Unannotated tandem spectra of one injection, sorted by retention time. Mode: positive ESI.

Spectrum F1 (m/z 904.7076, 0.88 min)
#m/e  intensity
619.3772  67
714.7386  77
819.7409  25
822.7990  45
885.9398  26
886.7913  100
887.6646  94

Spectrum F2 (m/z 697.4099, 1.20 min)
#m/e  intensity
136.9211  10
200.9704  9
285.0608  11
370.9374  3
407.1748  100
445.1814  17
546.4301  14
574.2451  9
655.8669  11

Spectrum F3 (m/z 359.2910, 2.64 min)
#m/e  intensity
115.0750  22
119.0817  13
149.0598  9
179.1714  30
203.1431  4
211.0950  11
215.1728  19
225.1112  10
247.1650  31
259.2285  16
341.2755  24
342.0258  15
343.0058  29
344.0293  7
359.2859  100

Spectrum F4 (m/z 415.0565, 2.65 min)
#m/e  intensity
119.0856  100
197.0785  14
258.0932  6
277.0760  4
333.1386  5
343.1920  4

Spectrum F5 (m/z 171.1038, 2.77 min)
#m/e  intensity
88.0742  100
156.0963  48

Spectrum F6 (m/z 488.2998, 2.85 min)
#m/e  intensity
109.0631  100
149.0221  25
343.1347  22
373.1449  31
415.2072  32
447.0887  16
453.2220  72

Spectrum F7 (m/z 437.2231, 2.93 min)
#m/e  intensity
124.0829  11
147.0435  12
227.0806  9
235.1326  31
239.1498  13
277.2097  5
304.1642  5
307.1131  9
353.1556  7
355.1999  9
402.3362  21
403.3196  9
419.3245  16
420.3364  10
437.2253  100

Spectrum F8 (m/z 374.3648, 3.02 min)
#m/e  intensity
71.0873  18
75.0442  25
87.0422  14
159.1115  7
171.0995  8
197.0788  14
282.2749  9
293.2462  4
357.0618  26
374.3595  100

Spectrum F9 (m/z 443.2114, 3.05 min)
#m/e  intensity
133.0840  9
151.0949  8
182.9774  6
249.0933  6
325.2729  4
329.1548  19
351.1324  5
358.1555  4
363.3091  10
368.2524  10
380.3232  8
443.2061  100

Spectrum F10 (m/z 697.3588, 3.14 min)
#m/e  intensity
163.0790  4
177.1143  4
358.1429  6
370.8957  13
371.1645  100
372.1658  11
519.2604  4

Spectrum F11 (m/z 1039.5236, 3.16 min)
#m/e  intensity
582.3420  6
713.3087  14
720.3258  5
876.5139  10
1022.7257  12
1039.5173  100

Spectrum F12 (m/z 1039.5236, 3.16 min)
#m/e  intensity
621.8804  8
847.2455  16
929.5331  13
969.4144  4
1039.5140  100

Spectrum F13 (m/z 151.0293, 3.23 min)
#m/e  intensity
73.0470  6
75.0261  37
133.0130  100
135.0098  52

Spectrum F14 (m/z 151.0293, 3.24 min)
#m/e  intensity
73.0300  3
73.0486  4
115.0016  8
123.0834  19
133.0141  100
134.0140  7
135.0099  51

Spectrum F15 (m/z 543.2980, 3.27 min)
#m/e  intensity
85.0651  14
153.0499  18
273.1480  6
283.1151  10
341.2651  12
368.1387  5
372.2314  4
373.1178  5
411.1996  6
467.3760  11
525.4152  12
526.2773  8
526.3273  6
527.3928  9
543.2946  100

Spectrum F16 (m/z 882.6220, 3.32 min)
#m/e  intensity
525.1355  10
542.3181  15
552.7731  5
600.1263  15
773.9493  8
797.2990  19
831.9684  21
867.5520  6
882.6118  100

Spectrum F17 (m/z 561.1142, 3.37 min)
#m/e  intensity
89.0596  48
95.0505  10
125.0950  25
135.0778  28
146.9829  12
335.2292  29
343.1279  5
551.2954  10
561.1116  100

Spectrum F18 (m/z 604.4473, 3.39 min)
#m/e  intensity
89.0582  100
95.0871  22
123.0794  24
133.0875  27
135.0034  30
143.1063  11
149.0606  46
175.0986  13
184.0730  34
197.0795  15
212.0977  24
227.1266  12
283.1218  5
327.1750  22
417.2484  7
418.2516  16
519.2720  15
525.8947  41
551.0240  10
569.4304  20

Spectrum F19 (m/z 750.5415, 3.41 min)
#m/e  intensity
117.0915  5
221.1357  9
227.0791  6
366.2116  4
403.1624  4
505.3173  10
645.3862  10
734.5197  7
750.5362  100

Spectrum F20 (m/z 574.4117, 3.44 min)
#m/e  intensity
71.0860  19
85.0982  40
87.0422  24
89.0611  63
91.0533  100
104.9920  13
107.0679  20
117.0677  12
133.0870  75
156.1440  5
205.0815  16
341.1596  18
373.2318  11
503.1837  6
517.3145  13

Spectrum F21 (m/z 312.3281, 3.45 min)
#m/e  intensity
121.0999  73
181.0782  23
267.2658  41
312.3265  100

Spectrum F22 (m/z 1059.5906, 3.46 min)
#m/e  intensity
89.0592  59
249.1509  46
251.1649  42
252.1664  55
281.1763  44
457.2292  54
535.3093  12
565.3221  25
626.2466  34
730.6309  100
849.4292  19
850.4673  19
917.1020  20
996.4403  26
1023.5042  20

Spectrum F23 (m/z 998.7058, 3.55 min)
#m/e  intensity
113.0581  32
133.0829  15
227.0779  26
275.9454  20
529.8538  10
569.2781  22
990.1933  14
998.6998  100

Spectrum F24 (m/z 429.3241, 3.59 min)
#m/e  intensity
73.0455  5
91.0566  6
146.1151  10
238.1160  7
255.1202  4
341.0142  2
371.1597  13
429.3210  100

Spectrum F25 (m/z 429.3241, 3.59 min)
#m/e  intensity
72.0885  70
115.0736  86
123.1149  21
182.9499  34
264.9518  43
310.2794  52
337.2036  17
341.0147  100

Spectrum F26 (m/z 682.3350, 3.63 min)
#m/e  intensity
104.1068  29
331.0220  10
459.2459  12
518.3204  100
519.2101  12
601.3389  7
682.3431  12

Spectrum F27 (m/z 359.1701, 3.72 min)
#m/e  intensity
71.0831  4
91.0543  100
105.0698  5
179.0643  3
268.2989  97

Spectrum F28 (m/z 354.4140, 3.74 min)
#m/e  intensity
73.0477  5
104.0773  13
209.0792  8
263.1955  11
266.9990  28
354.4097  100

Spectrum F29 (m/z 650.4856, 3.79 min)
#m/e  intensity
89.0575  17
133.0872  13
184.0710  37
221.1377  16
307.2630  100
308.2429  7
394.2348  18
529.8865  14
530.3019  4
531.3110  9
532.3203  7
597.4799  13

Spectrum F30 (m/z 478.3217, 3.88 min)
#m/e  intensity
100.1138  42
209.1150  100
251.1648  5
259.8905  10
403.1902  26

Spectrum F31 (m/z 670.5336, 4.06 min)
#m/e  intensity
131.0870  20
200.0410  5
227.0651  8
283.2614  52
297.0806  8
315.3478  6
415.3282  8
426.2394  12
454.3138  10
653.4777  16
654.4810  5
670.5316  100

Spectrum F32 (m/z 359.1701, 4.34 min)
#m/e  intensity
91.0542  100
123.0420  33
213.0835  5
225.1096  5
268.3006  69

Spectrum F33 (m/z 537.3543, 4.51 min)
#m/e  intensity
266.9977  8
281.1730  100
520.3670  13

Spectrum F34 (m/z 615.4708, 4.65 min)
#m/e  intensity
95.0835  19
227.1342  5
229.2159  50
323.1918  18
343.2074  66
415.2502  100
533.2444  18
581.1070  28
599.4365  68
609.3398  27
615.4799  57

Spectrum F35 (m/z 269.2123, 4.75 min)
#m/e  intensity
104.9909  100
166.9464  5
187.1475  5
237.1048  5

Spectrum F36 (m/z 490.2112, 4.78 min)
#m/e  intensity
73.0476  44
182.9536  8
191.1061  69
253.1143  27
327.2257  62
327.3571  34
454.2279  100
455.3295  30

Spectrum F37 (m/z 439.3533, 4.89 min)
#m/e  intensity
71.0840  55
80.0254  5
87.0454  15
89.0606  100
90.0644  16
133.0854  23
210.1185  3
283.1794  6
357.1420  12

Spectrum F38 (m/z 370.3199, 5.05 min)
#m/e  intensity
73.0461  84
206.9857  9
266.9989  75
281.0516  25
355.0711  100

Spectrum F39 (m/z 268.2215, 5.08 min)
#m/e  intensity
81.0718  10
95.0860  6
104.9920  100
118.0780  5
133.0613  4
136.0842  8

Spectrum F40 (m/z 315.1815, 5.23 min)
#m/e  intensity
62.0583  74
315.1779  100

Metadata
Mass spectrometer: 6560 Q-TOF LC/MS
Study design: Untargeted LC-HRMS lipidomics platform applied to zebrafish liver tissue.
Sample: run type: pooled QC
Dataset: Lipidomics of zebrafish liver tissues
Keywords: lipidomics
